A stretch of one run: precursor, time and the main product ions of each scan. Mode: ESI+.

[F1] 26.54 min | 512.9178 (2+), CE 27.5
72.5734, 31 / 79.2496, 33 / 80.0902, 33 / 91.9525, 100 / 107.6832, 35 / 116.7508, 30 / 144.7405, 32 / 155.2689, 31 / 156.2637, 33 / 168.3201, 33 / 172.9808, 34 / 220.0465, 36 / 453.1023, 44 / 530.5645, 39 / 875.3057, 44

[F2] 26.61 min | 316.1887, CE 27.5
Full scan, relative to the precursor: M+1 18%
51.0715, 2 / 91.9493, 3 / 91.9540, 4 / 126.9301, 2 / 260.1266, 3 / 301.6689, 3 / 310.3043, 3 / 316.1894, 100

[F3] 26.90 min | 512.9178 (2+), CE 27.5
91.9504, 100 / 112.3632, 43 / 169.2630, 47 / 198.0395, 54 / 258.4215, 44 / 259.5773, 65 / 374.9814, 53 / 389.4132, 47 / 468.6404, 60

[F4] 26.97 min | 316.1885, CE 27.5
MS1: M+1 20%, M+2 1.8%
64.0346, 3 / 91.9520, 6 / 256.2639, 5 / 316.1893, 100

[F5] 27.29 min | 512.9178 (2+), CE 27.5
86.8221, 36 / 91.9504, 100 / 226.9526, 47 / 230.7820, 39 / 472.3463, 44

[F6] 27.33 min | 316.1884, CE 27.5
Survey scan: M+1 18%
50.9124, 2 / 80.1025, 3 / 131.0128, 2 / 161.1109, 3 / 201.9058, 3 / 256.2647, 5 / 316.1889, 100

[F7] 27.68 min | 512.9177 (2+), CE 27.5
86.9572, 35 / 91.9514, 100 / 94.6670, 41 / 228.2467, 44 / 261.1063, 40 / 728.7302, 46 / 815.3724, 49

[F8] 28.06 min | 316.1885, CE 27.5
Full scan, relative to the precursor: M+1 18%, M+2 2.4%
91.9503, 5 / 108.9774, 3 / 112.1306, 3 / 146.9901, 3 / 181.1185, 3 / 260.1258, 5 / 316.1893, 100

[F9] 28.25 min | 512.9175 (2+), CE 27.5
91.9513, 100 / 94.8725, 32 / 130.2454, 32 / 174.1041, 35 / 174.9583, 37 / 226.9502, 41 / 240.9672, 50 / 462.3926, 40 / 471.7679, 33 / 762.3386, 42 / 966.2626, 43

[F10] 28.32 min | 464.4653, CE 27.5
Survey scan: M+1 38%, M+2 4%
56.9787, 6 / 68.8804, 7 / 91.9496, 19 / 91.9548, 11 / 113.9886, 8 / 159.9754, 8 / 181.8980, 9 / 215.9976, 8 / 368.8937, 10 / 392.1744, 8 / 413.1435, 8 / 464.4657, 100

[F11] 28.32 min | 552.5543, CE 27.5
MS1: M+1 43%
51.0121, 2 / 71.8831, 3 / 91.9527, 6 / 166.1661, 3 / 468.5683, 4 / 492.4341, 2 / 492.4968, 100

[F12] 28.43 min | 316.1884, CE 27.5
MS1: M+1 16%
56.9724, 4 / 91.9498, 5 / 96.1167, 3 / 113.8661, 3 / 165.1061, 4 / 175.1385, 3 / 232.1001, 3 / 256.2648, 7 / 316.1895, 100

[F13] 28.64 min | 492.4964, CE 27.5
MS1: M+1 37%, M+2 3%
51.0712, 8 / 71.9111, 9 / 82.0910, 10 / 91.9497, 22 / 91.9546, 18 / 113.0221, 11 / 184.1425, 9 / 305.8206, 10 / 456.0152, 12 / 492.4975, 100

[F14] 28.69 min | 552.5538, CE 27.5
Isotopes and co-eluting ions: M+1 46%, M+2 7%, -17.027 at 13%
91.9493, 6 / 91.9542, 3 / 351.8288, 3 / 395.8516, 3 / 492.4973, 100

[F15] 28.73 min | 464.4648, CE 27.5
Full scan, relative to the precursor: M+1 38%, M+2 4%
91.9491, 10 / 91.9538, 11 / 417.2751, 10 / 464.4662, 100

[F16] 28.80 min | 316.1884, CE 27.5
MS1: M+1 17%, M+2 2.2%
52.0667, 3 / 53.0838, 2 / 91.9528, 5 / 97.8541, 3 / 101.8617, 3 / 178.9553, 3 / 183.8484, 4 / 208.8371, 3 / 256.2643, 5 / 316.1892, 100

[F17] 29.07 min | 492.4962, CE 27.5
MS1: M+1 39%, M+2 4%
53.6010, 7 / 57.8368, 8 / 57.8396, 8 / 75.6250, 9 / 91.9498, 16 / 107.3909, 9 / 113.3261, 10 / 191.4010, 10 / 208.6329, 9 / 492.4994, 100

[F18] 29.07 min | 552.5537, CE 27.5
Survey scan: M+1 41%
51.1910, 2 / 54.7216, 4 / 60.1741, 2 / 66.7604, 2 / 70.6081, 2 / 83.7032, 2 / 86.6085, 2 / 91.9518, 7 / 207.5266, 2 / 492.4978, 100 / 492.5700, 5

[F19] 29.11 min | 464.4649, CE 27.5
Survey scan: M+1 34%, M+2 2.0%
60.0600, 5 / 91.9510, 15 / 137.8756, 7 / 317.3278, 7 / 320.2467, 8 / 340.3041, 8 / 358.9134, 7 / 388.6502, 9 / 464.4665, 100

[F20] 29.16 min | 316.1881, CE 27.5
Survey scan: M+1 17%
91.9514, 4 / 166.9512, 3 / 256.2650, 5 / 260.1263, 5 / 294.0730, 3 / 316.1896, 100

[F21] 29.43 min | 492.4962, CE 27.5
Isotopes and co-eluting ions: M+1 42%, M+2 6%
91.9509, 24 / 480.2144, 10 / 490.5676, 9 / 492.4982, 100

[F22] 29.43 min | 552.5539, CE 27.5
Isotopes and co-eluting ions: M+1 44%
63.9475, 2 / 91.9496, 3 / 91.9545, 4 / 94.0437, 2 / 216.8380, 2 / 308.3643, 3 / 417.0182, 3 / 492.4972, 100 / 492.5698, 5

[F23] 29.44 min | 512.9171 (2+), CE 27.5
71.3364, 57 / 80.6739, 65 / 81.4041, 63 / 83.5756, 64 / 91.9489, 99 / 91.9540, 100 / 107.3540, 60 / 133.0961, 65 / 153.7930, 67 / 165.9190, 63 / 213.2900, 66 / 297.6447, 63 / 344.7682, 66 / 431.7181, 70 / 886.9214, 78

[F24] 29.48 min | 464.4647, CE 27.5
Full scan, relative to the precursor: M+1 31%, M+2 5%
59.9692, 4 / 91.9496, 8 / 353.7955, 6 / 464.4650, 100

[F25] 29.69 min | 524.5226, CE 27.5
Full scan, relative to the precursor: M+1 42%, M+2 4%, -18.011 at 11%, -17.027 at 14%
57.0152, 2 / 91.9532, 4 / 110.8406, 2 / 121.0390, 3 / 121.0485, 3 / 131.8704, 3 / 230.7748, 3 / 238.0108, 3 / 263.1878, 4 / 464.4663, 100

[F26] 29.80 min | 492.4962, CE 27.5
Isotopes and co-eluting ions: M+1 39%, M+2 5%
52.9744, 7 / 91.9522, 23 / 312.1983, 9 / 318.0734, 12 / 460.1895, 8 / 492.4971, 100

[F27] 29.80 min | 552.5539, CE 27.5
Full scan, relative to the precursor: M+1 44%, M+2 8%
53.8920, 2 / 87.0027, 2 / 91.9489, 5 / 91.9538, 4 / 489.9077, 2 / 492.4972, 100

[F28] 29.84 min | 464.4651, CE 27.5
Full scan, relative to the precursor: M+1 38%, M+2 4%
77.9169, 5 / 91.9512, 14 / 104.1119, 5 / 138.0315, 7 / 145.1279, 6 / 241.9660, 8 / 332.2416, 7 / 393.3042, 6 / 464.4653, 100

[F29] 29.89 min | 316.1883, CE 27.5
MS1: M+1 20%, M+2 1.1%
58.0588, 2 / 62.0869, 3 / 76.0431, 2 / 149.9553, 3 / 239.1576, 3 / 256.2641, 5 / 260.1275, 4 / 316.1890, 100

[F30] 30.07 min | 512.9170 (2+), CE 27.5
91.9522, 100 / 93.0370, 35 / 104.2106, 32 / 111.5434, 38 / 159.4661, 39 / 175.6788, 36 / 193.7910, 36 / 194.0927, 38 / 240.9689, 44 / 332.2748, 42 / 938.0897, 47

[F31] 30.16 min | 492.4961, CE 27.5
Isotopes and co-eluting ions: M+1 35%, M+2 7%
61.9929, 8 / 82.9628, 7 / 91.9506, 16 / 144.1200, 9 / 438.4210, 9 / 492.4987, 100

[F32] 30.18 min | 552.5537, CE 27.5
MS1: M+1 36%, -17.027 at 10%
91.9529, 7 / 155.1083, 2 / 226.2792, 3 / 302.7745, 3 / 347.1730, 3 / 405.0505, 3 / 410.2048, 3 / 461.1715, 3 / 462.0659, 3 / 492.4976, 100

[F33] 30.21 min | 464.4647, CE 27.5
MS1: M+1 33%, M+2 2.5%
70.9275, 5 / 70.9317, 5 / 91.9511, 16 / 464.4659, 100

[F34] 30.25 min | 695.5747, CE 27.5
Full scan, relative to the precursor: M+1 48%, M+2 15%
51.0413, 41 / 87.1018, 61 / 91.9519, 100 / 126.9544, 54 / 192.9170, 49 / 205.2323, 54 / 480.0738, 60

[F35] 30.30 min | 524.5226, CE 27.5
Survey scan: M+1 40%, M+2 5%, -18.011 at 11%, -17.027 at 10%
87.0121, 2 / 91.9513, 7 / 233.8679, 2 / 324.3877, 2 / 464.4665, 100

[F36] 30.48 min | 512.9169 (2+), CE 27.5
80.4208, 35 / 90.9771, 38 / 91.9512, 100 / 108.9044, 33 / 118.7664, 32 / 145.0852, 33 / 389.8062, 38 / 399.8956, 39 / 581.6010, 41

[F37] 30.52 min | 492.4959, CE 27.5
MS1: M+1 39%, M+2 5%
62.0192, 6 / 91.9509, 17 / 122.0789, 7 / 434.8212, 8 / 492.4973, 100

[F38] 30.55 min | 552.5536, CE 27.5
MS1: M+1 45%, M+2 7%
91.9524, 6 / 475.0436, 3 / 492.4974, 100 / 492.5699, 5 / 552.5485, 3

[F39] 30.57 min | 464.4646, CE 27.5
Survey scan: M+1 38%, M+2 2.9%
77.0538, 4 / 91.9516, 13 / 182.0954, 6 / 311.7448, 5 / 384.1719, 6 / 464.4667, 100

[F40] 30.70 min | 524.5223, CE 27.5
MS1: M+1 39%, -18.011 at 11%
91.9529, 4 / 163.8392, 2 / 371.2103, 2 / 399.1852, 2 / 423.8486, 3 / 464.4662, 100

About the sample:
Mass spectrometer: Thermo Q Exactive Orbitrap
Sample: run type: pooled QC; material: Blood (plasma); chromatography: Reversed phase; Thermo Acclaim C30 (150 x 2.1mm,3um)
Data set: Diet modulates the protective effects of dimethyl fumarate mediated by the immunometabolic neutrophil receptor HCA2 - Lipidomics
